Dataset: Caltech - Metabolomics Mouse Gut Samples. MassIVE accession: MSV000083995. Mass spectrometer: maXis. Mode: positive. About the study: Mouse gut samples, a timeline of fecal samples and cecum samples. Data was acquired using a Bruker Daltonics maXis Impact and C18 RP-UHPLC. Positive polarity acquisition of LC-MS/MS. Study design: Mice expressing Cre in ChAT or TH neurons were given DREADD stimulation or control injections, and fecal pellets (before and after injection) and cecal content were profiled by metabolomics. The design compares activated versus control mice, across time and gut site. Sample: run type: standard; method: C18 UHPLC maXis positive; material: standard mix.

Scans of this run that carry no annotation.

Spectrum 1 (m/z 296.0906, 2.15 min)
strong (>30%): 296.091
medium (5-30%): 236.070 268.059 269.071
weak (<5%): 228.100

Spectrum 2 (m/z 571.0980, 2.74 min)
strong (>30%): 301.072
medium (5-30%): 293.012 302.075 303.069
weak (<5%): 294.017

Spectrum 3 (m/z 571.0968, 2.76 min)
strong (>30%): 301.072
medium (5-30%): 293.011 302.077 303.071
weak (<5%): 226.026 294.015

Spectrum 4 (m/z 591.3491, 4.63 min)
strong (>30%): 278.189
medium (5-30%): 233.133 234.133 279.194
weak (<5%): 91.054 117.070 191.083 280.200

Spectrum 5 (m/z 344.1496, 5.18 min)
strong (>30%): 268.097
medium (5-30%): 212.105 269.100 286.107 298.106
weak (<5%): 240.233

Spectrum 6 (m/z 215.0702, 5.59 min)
strong (>30%): 184.110 185.118 212.105
medium (5-30%): 103.008 213.109

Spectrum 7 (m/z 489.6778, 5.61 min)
strong (>30%): 268.096 328.101 333.112 342.116
medium (5-30%): 269.100 305.081 314.085 316.086 319.096 329.104 334.110 343.118 388.107 489.676
weak (<5%): 258.079 276.090 280.064 298.075 315.091 320.097 342.071 344.113 360.074 370.096

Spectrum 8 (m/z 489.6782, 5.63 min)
strong (>30%): 268.097 314.085 319.099 328.101 333.109 342.116
medium (5-30%): 240.065 269.098 276.088 280.065 298.076 305.082 316.084 329.104 334.098 336.117 342.057 343.115 360.076 370.100 388.107 489.679
weak (<5%): 212.106 258.082 315.091 330.100 344.109 391.104

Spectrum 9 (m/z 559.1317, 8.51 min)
strong (>30%): 559.129
medium (5-30%): 223.063 225.049 226.040

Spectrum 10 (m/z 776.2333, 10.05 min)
strong (>30%): 223.062 299.062 355.069 356.068
medium (5-30%): 73.047 167.055 221.083 224.061 225.040 266.998 281.050 282.053 285.009 286.008 297.081 300.061 301.061 341.020 357.066 359.029 360.027 361.027 371.103 372.103 429.088 430.091 445.120 446.119

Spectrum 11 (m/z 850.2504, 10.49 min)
strong (>30%): 299.061 355.071 356.070 371.099
medium (5-30%): 149.043 221.083 223.061 225.043 239.089 266.999 281.049 285.009 297.087 300.064 301.056 341.018 343.018 357.066 359.031 360.027 361.027 372.100 373.099 429.089 430.083 431.090 445.126
weak (<5%): 446.115

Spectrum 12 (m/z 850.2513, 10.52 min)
strong (>30%): 299.062 355.069 356.070
medium (5-30%): 73.047 149.044 167.055 223.061 225.043 266.998 281.051 285.011 286.009 297.081 300.060 301.060 341.018 357.067 358.066 359.027 360.028 361.028 371.101 372.103 373.095 429.090 430.088 445.118 446.120

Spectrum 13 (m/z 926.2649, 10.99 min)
strong (>30%): 355.069 356.069 357.067 371.102 429.086
medium (5-30%): 223.062 224.065 225.042 266.998 281.050 285.009 286.007 297.086 299.062 341.015 342.018 358.067 359.028 360.031 361.027 372.100 373.093 415.034 430.088 431.088 445.121 446.121 447.118

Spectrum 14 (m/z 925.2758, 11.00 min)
strong (>30%): 355.069 356.070 359.029 371.100 429.089
medium (5-30%): 73.048 147.065 149.044 167.054 223.062 225.045 281.049 285.011 297.082 299.060 300.065 341.019 342.016 357.069 360.028 372.101 373.088 415.038 430.085 431.084 445.119 446.119 447.119

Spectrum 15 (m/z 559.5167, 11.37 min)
strong (>30%): 559.517

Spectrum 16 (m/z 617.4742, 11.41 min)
strong (>30%): 559.519 560.519
medium (5-30%): 540.007 558.014 561.522
weak (<5%): 351.956 353.953 393.967 411.982 415.971 455.988 475.998 478.002

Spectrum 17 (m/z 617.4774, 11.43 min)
strong (>30%): 559.517 560.522
medium (5-30%): 477.984 540.006
weak (<5%): 393.969 476.003 558.004 561.525 615.581

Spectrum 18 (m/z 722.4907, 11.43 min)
strong (>30%): 685.438
medium (5-30%): 495.264 551.327 607.387 663.443 664.456 686.440
weak (<5%): 552.330

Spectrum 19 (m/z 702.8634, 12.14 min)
strong (>30%): 226.951
medium (5-30%): 158.963 362.926 430.914
weak (<5%): 90.976 294.938
